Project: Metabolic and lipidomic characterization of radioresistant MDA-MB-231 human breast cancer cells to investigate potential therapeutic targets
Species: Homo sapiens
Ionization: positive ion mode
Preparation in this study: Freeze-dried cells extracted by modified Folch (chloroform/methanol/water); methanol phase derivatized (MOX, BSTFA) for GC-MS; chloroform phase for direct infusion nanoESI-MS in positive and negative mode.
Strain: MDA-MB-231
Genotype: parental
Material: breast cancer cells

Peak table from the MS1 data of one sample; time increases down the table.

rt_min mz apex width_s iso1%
1.70 762.2 2.7e4 4 -
1.70 816.4 2.6e4 5 -
1.70 812.6 2.5e4 7 -
1.70 768.5 2.3e4 3 -
1.70 706.8 2.2e4 2 -
1.70 1168.5 2.1e4 13 -
1.70 835.0 2.0e4 17 -
1.70 744.3 1.9e4 1 -
1.70 535.0 1.8e4 6 55
1.70 774.8 2.7e4 3 -
1.70 706.5 2.6e4 7 66
1.70 814.3 2.6e4 3 -
1.70 790.9 2.2e4 7 -
1.70 744.6 1.9e4 6 66
1.70 757.6 1.9e4 4 -
1.70 576.9 2.3e4 2 -
1.70 823.3 2.2e4 3 -
1.70 1086.9 1.8e4 4 -
1.70 746.5 3.7e4 3 -
1.70 1014.6 3.3e4 2 65
1.70 578.8 3.2e4 1 60
1.70 1036.3 2.5e4 3 -
1.70 792.4 2.3e4 1 -
1.70 796.1 2.3e4 3 -
1.70 593.0 2.1e4 3 -
1.70 806.6 2.1e4 10 -
1.70 1030.8 2.0e4 1 -
1.70 610.4 2.0e4 1 -
1.70 612.3 1.9e4 11 -
1.71 610.7 3.1e4 12 -
1.71 609.8 2.4e4 4 -
1.71 596.1 2.0e4 5 -
1.71 684.2 1.9e4 5 -
1.71 704.3 1.9e4 1 67
1.71 626.7 1.8e4 3 -
1.71 820.5 3.1e4 3 -
1.71 576.8 2.6e4 8 -
1.71 815.0 2.3e4 7 -
1.71 1069.2 2.0e4 2 -
1.71 921.3 1.8e4 3 -
1.71 1089.0 1.8e4 2 -
1.71 504.7 2.3e4 1 -
1.71 777.4 2.3e4 2 -
1.71 565.2 2.0e4 12 -
1.71 790.9 2.0e4 2 -
1.71 768.4 1.9e4 2 -
1.71 735.6 1.8e4 2 -
1.71 719.3 1.8e4 6 -
1.71 763.6 1.7e4 4 -
1.71 533.2 1.7e4 4 -
1.71 809.6 2.7e4 5 -
1.71 719.5 2.1e4 11 -
1.71 1031.7 1.7e4 3 -
1.71 617.2 1.7e4 1 -
1.71 821.1 2.6e4 5 -
1.71 810.5 2.5e4 6 -
1.71 783.4 2.2e4 3 -
1.71 615.0 2.2e4 3 56
1.71 747.5 2.2e4 11 -
1.71 748.6 2.2e4 2 66
1.71 775.6 2.0e4 4 -
1.71 668.2 1.9e4 2 -
1.71 1070.1 1.8e4 7 -
1.71 770.5 1.7e4 2 78
1.71 776.8 1.7e4 2 -
1.72 808.6 2.9e4 7 -
1.72 1037.3 2.7e4 3 -
1.72 798.9 2.4e4 7 -
1.72 1041.6 1.9e4 3 -
1.72 595.0 3.4e4 4 -
1.72 577.8 2.6e4 4 -
1.72 825.1 2.6e4 5 -
1.72 772.7 2.2e4 7 49
1.72 1013.9 2.2e4 1 -
1.72 832.2 1.9e4 7 -
1.72 985.4 3.0e4 8 78
1.72 772.8 2.4e4 5 45
1.72 600.9 2.2e4 2 -
1.72 817.5 2.1e4 1 -
1.72 797.8 1.9e4 11 -
1.72 480.7 1.8e4 3 -
1.72 718.6 2.6e4 3 -
1.72 688.0 1.9e4 2 -
1.72 747.7 1.8e4 1 -
1.72 894.4 1.8e4 1 -
1.72 1036.6 2.6e4 3 -
1.72 608.8 2.5e4 10 -
1.73 564.4 2.4e4 1 -
1.73 812.4 2.1e4 1 -
1.73 612.2 2.0e4 4 -
1.73 1062.0 1.9e4 3 -
1.73 759.7 3.2e4 2 -
1.73 817.0 3.1e4 20 -
1.73 585.0 2.2e4 5 -
1.73 986.2 1.9e4 8 56
1.73 1073.3 1.7e4 1 -
1.73 733.7 3.7e4 2 -
1.73 1095.3 2.8e4 1 -
1.73 1040.6 2.3e4 6 -
1.73 615.1 2.2e4 4 -
1.73 1056.1 1.9e4 8 72
1.73 774.7 1.9e4 1 -
1.74 1036.6 3.0e4 12 -
1.74 895.1 1.9e4 6 -
1.74 606.9 1.7e4 3 -
1.74 595.0 3.5e4 1 -
1.74 782.7 3.1e4 4 -
1.74 562.6 2.2e4 2 -
1.74 834.3 2.1e4 10 -
1.74 825.9 2.0e4 2 -
1.74 1040.1 1.9e4 10 -
1.74 828.5 1.8e4 5 -
1.74 782.6 3.6e4 8 -
1.74 594.2 2.8e4 3 -
1.74 609.3 2.2e4 5 -
1.74 791.1 2.0e4 5 -
1.74 798.7 1.9e4 6 -
1.74 831.6 1.9e4 4 -
1.74 796.3 1.9e4 1 -
1.74 1032.5 1.8e4 3 -
1.74 734.6 3.0e4 3 -
1.74 758.0 2.2e4 3 -
1.74 748.4 2.0e4 2 -
1.74 780.5 1.8e4 3 -
1.74 601.0 1.8e4 6 -
1.74 1014.6 2.8e4 1 -
1.74 809.6 2.1e4 4 -
1.74 1059.5 2.0e4 3 -
1.74 744.5 1.9e4 4 -
1.74 1020.2 1.8e4 1 -
1.74 1057.0 1.7e4 7 -
1.75 721.4 2.8e4 6 -
1.75 703.5 2.7e4 7 64
1.75 774.9 2.5e4 15 -
1.75 685.3 2.1e4 11 -
1.75 807.1 1.8e4 1 -
1.75 616.7 1.7e4 6 -
1.75 833.0 2.6e4 6 -
1.75 1038.1 2.3e4 1 -
1.75 943.7 2.0e4 3 -
1.75 687.6 1.9e4 8 -
1.75 1039.5 1.8e4 5 89
1.75 1059.9 1.8e4 4 -
1.75 508.6 3.0e4 2 -
1.75 985.2 2.4e4 3 -
1.75 768.7 2.3e4 3 -
1.75 592.8 2.1e4 7 -
1.75 1055.7 1.8e4 3 -
1.75 624.6 1.7e4 2 -
1.75 1007.6 1.7e4 2 -
1.75 1010.4 3.8e4 2 -
1.75 895.6 3.1e4 6 -
1.75 774.3 2.0e4 7 -
1.75 948.4 1.9e4 1 -
1.75 1169.5 1.9e4 6 -
1.75 831.8 1.8e4 1 -
1.75 734.0 1.8e4 1 -
1.75 597.0 1.8e4 4 -
1.75 814.2 1.8e4 7 -
1.75 563.8 2.9e4 5 -
1.75 627.0 2.3e4 6 -
1.75 816.0 2.2e4 3 -
1.75 823.0 2.0e4 2 -
1.75 1067.5 1.8e4 2 -
1.75 791.3 1.8e4 6 -
1.75 625.2 1.7e4 6 -
1.75 835.1 1.7e4 6 -
1.75 686.3 1.7e4 6 -
1.76 608.9 2.8e4 4 -
1.76 598.8 2.5e4 1 -
1.76 676.6 1.9e4 15 -
1.76 744.7 1.8e4 2 -
1.76 1030.3 1.7e4 1 -
1.76 683.9 1.7e4 2 -
1.76 808.4 2.9e4 4 -
1.76 943.9 2.2e4 7 -
1.76 793.1 1.9e4 1 -
1.76 684.1 2.7e4 1 -
1.76 1168.7 2.4e4 11 62
1.76 577.9 2.2e4 7 -
1.76 731.9 1.8e4 2 -
1.76 721.1 1.7e4 2 -
1.76 1088.3 1.7e4 9 -
1.76 504.5 2.6e4 4 -
1.76 776.5 2.4e4 17 -
1.76 750.3 2.3e4 5 -
1.76 775.7 1.8e4 4 -
1.76 613.0 1.8e4 12 -
1.76 671.3 1.8e4 7 -
1.76 1031.8 1.7e4 2 -
1.77 585.1 2.8e4 6 -
1.77 795.8 2.7e4 4 -
1.77 805.5 2.5e4 4 -
1.77 822.4 2.4e4 2 -
1.77 1015.0 2.3e4 1 -
1.77 1041.5 2.0e4 6 -
1.77 820.9 1.9e4 2 -
1.77 633.0 1.7e4 2 -
1.77 768.4 3.4e4 1 67
1.77 763.0 2.3e4 4 -
1.77 747.5 2.2e4 5 72
1.77 1037.1 2.1e4 2 -
1.77 1169.5 1.9e4 4 -
1.77 808.1 1.8e4 1 -
1.77 826.3 1.8e4 2 -
1.77 817.4 2.9e4 3 -
1.77 790.0 2.6e4 6 -
1.77 834.5 2.1e4 8 -
1.77 735.0 2.1e4 1 -
1.77 598.3 1.8e4 4 -
1.77 595.1 3.5e4 3 -
1.77 1031.4 2.6e4 2 -
1.77 783.7 2.5e4 14 -
1.77 806.5 2.3e4 4 -
1.77 1039.3 2.1e4 7 -
1.77 730.6 1.9e4 4 -
1.77 537.1 1.9e4 11 -
1.77 1103.8 1.7e4 1 -
1.77 895.3 3.3e4 1 -
1.77 746.7 3.3e4 3 -
1.77 806.5 1.9e4 2 71
1.77 813.6 1.9e4 10 -
1.78 508.7 2.7e4 3 -
1.78 745.5 2.6e4 1 -
1.78 774.6 2.4e4 7 -
1.78 612.9 1.9e4 8 -
1.78 824.2 1.9e4 2 -
1.78 564.1 3.6e4 5 -
1.78 810.6 3.0e4 7 45
1.78 1035.1 2.9e4 13 -
1.78 794.5 2.4e4 8 -
1.78 783.5 2.2e4 1 -
1.78 823.5 2.1e4 1 -
1.78 792.5 2.1e4 8 -
1.78 598.9 2.1e4 2 -
1.78 822.8 2.0e4 14 -
1.78 1040.3 1.9e4 12 -
1.78 611.7 1.8e4 3 -
1.78 706.5 2.7e4 4 -
1.78 576.4 2.6e4 9 -
1.78 1038.8 1.9e4 3 82
1.78 797.2 1.7e4 2 -
1.78 795.2 2.0e4 8 -
1.78 1008.3 2.0e4 5 -
1.78 614.9 1.8e4 4 -
1.78 776.6 1.7e4 3 -
1.79 1015.5 2.0e4 3 -
1.79 945.1 2.0e4 5 -
1.79 784.0 1.9e4 3 -
1.79 836.1 1.9e4 3 -
1.79 685.1 1.9e4 21 -
1.79 987.2 1.7e4 6 -
1.79 759.1 3.4e4 4 -
1.79 585.2 2.9e4 6 -
1.79 985.2 2.4e4 3 -
1.79 744.5 1.8e4 2 -
1.79 594.5 3.6e4 9 -
1.79 575.6 1.7e4 1 -
1.79 578.7 3.7e4 7 -
1.79 1034.9 2.2e4 7 -
1.79 828.3 1.7e4 3 72
1.80 985.3 2.7e4 9 -
1.80 806.4 2.1e4 7 -
1.80 735.2 2.1e4 2 -
1.80 921.6 2.0e4 1 67
1.80 780.5 1.9e4 6 74
1.80 611.0 3.5e4 9 58
1.80 609.9 2.4e4 7 -
1.80 600.7 2.0e4 4 -
1.80 1085.4 1.7e4 2 -
1.80 758.0 2.7e4 2 -
1.80 684.1 2.6e4 3 -
1.80 1008.5 1.9e4 8 -
1.80 522.6 1.9e4 14 -
1.80 763.2 1.9e4 7 -
1.80 718.1 1.8e4 3 -
1.80 812.7 1.9e4 6 -
1.80 960.0 1.8e4 1 -
1.80 624.8 1.7e4 5 -
1.80 730.5 1.7e4 4 -
1.80 1072.3 1.7e4 9 -
1.80 810.5 3.0e4 7 -
1.80 1035.8 2.6e4 4 -
1.80 814.5 2.5e4 5 -
1.80 808.3 2.5e4 1 -
1.80 718.7 2.4e4 1 -
1.80 986.5 2.2e4 3 -
1.80 805.5 2.2e4 3 -
1.81 796.6 3.0e4 7 -
1.81 594.0 2.9e4 2 -
1.81 794.5 2.3e4 9 -
1.81 747.5 2.3e4 5 -
1.81 504.6 1.9e4 8 -
1.81 1087.5 1.9e4 4 -
1.81 773.8 1.7e4 1 -
1.81 720.9 3.1e4 1 -
1.81 676.5 1.8e4 2 -
1.81 795.3 2.0e4 7 -
1.81 692.6 1.8e4 4 -
1.81 823.5 1.8e4 2 -
1.81 932.3 1.8e4 1 -
1.81 1062.6 1.7e4 4 -
1.81 789.4 3.6e4 3 -
1.81 718.5 2.7e4 7 -
1.81 814.7 2.3e4 12 -
1.81 1038.5 2.1e4 7 -
1.81 599.0 2.0e4 8 -
1.81 1168.3 1.9e4 5 103
1.81 911.2 1.7e4 1 -
1.81 896.0 2.4e4 5 -
1.81 595.9 2.3e4 7 -
1.81 782.1 2.2e4 3 -
1.81 783.2 1.9e4 2 -
1.82 734.6 3.7e4 5 -
1.82 762.4 3.3e4 10 -
1.82 608.6 2.4e4 10 -
1.82 810.1 2.1e4 1 -
1.82 821.0 2.5e4 5 -
1.82 703.3 2.3e4 1 -
1.82 748.3 3.1e4 2 -
1.82 774.7 2.7e4 6 -
1.82 986.5 2.3e4 9 -
1.82 704.5 2.2e4 8 59
1.82 579.8 1.9e4 12 -
1.82 791.4 1.9e4 3 -
1.82 585.5 1.7e4 1 -
1.82 824.2 2.2e4 2 -
1.82 614.2 2.1e4 3 -
1.82 896.6 2.0e4 8 -
1.82 617.1 2.0e4 5 -
1.82 624.5 1.8e4 2 -
1.82 687.5 1.8e4 3 -
1.82 1009.1 3.4e4 3 -
1.82 822.3 2.4e4 4 -
1.82 1130.2 2.0e4 1 -
1.82 626.6 1.9e4 2 -
1.83 1014.3 3.1e4 11 -
1.83 833.3 2.9e4 1 -
1.83 703.6 2.3e4 7 -
1.83 680.1 1.9e4 9 -
1.83 626.4 1.8e4 6 -
1.83 687.1 1.8e4 2 60
1.83 733.5 3.6e4 2 -
1.83 808.6 3.1e4 9 -
1.83 824.6 2.3e4 7 -
1.83 836.2 2.0e4 1 64
1.83 757.8 1.9e4 4 -
1.83 704.9 1.8e4 3 -
1.83 641.0 1.7e4 10 -
1.83 578.8 3.6e4 13 -
1.83 799.4 2.5e4 3 -
1.83 590.8 1.8e4 8 -
1.83 1058.5 2.3e4 1 -
1.83 825.0 2.0e4 9 -
1.83 832.1 1.9e4 4 -
1.83 780.6 1.8e4 4 -
1.83 744.3 1.7e4 3 65
1.83 716.5 1.7e4 1 -
1.83 790.5 2.7e4 3 -
1.83 706.5 2.4e4 5 -
1.83 532.5 1.9e4 1 -
1.83 721.2 1.9e4 2 -
1.83 1042.4 1.9e4 4 -
1.84 782.7 3.0e4 1 -
1.84 811.6 2.6e4 3 -
1.84 1041.9 2.2e4 1 94
1.84 1034.5 2.0e4 9 -
1.84 576.0 2.0e4 4 -
1.84 706.1 1.8e4 1 -
1.84 794.6 1.8e4 2 -
1.84 769.5 1.7e4 8 -
1.84 592.9 2.5e4 9 -
1.84 748.5 2.4e4 3 50
1.84 944.1 2.0e4 6 -
1.84 1045.1 2.0e4 3 -
1.84 835.5 1.9e4 12 -
1.84 1072.6 1.7e4 6 70
1.84 784.2 3.5e4 3 -
1.84 1014.6 3.0e4 1 -
1.84 626.8 2.2e4 8 -
1.84 1035.1 2.0e4 1 -
1.84 730.8 2.0e4 1 -
1.84 823.9 1.8e4 3 -
1.84 842.9 1.7e4 7 -
1.84 797.5 2.2e4 8 -
1.84 625.1 2.0e4 7 -
1.84 759.6 3.3e4 7 -
1.84 578.5 3.2e4 4 -
1.84 813.4 2.3e4 4 -
1.84 798.8 2.2e4 7 -
1.84 580.5 1.8e4 2 -
1.85 808.0 2.1e4 3 -
1.85 508.6 2.0e4 3 -
1.85 811.5 1.9e4 6 -
1.85 834.0 1.8e4 6 -
1.85 809.5 2.3e4 4 -
1.85 815.4 2.2e4 6 -
1.85 841.0 2.1e4 5 -
1.85 812.5 2.0e4 8 -
1.85 1038.2 1.9e4 6 -
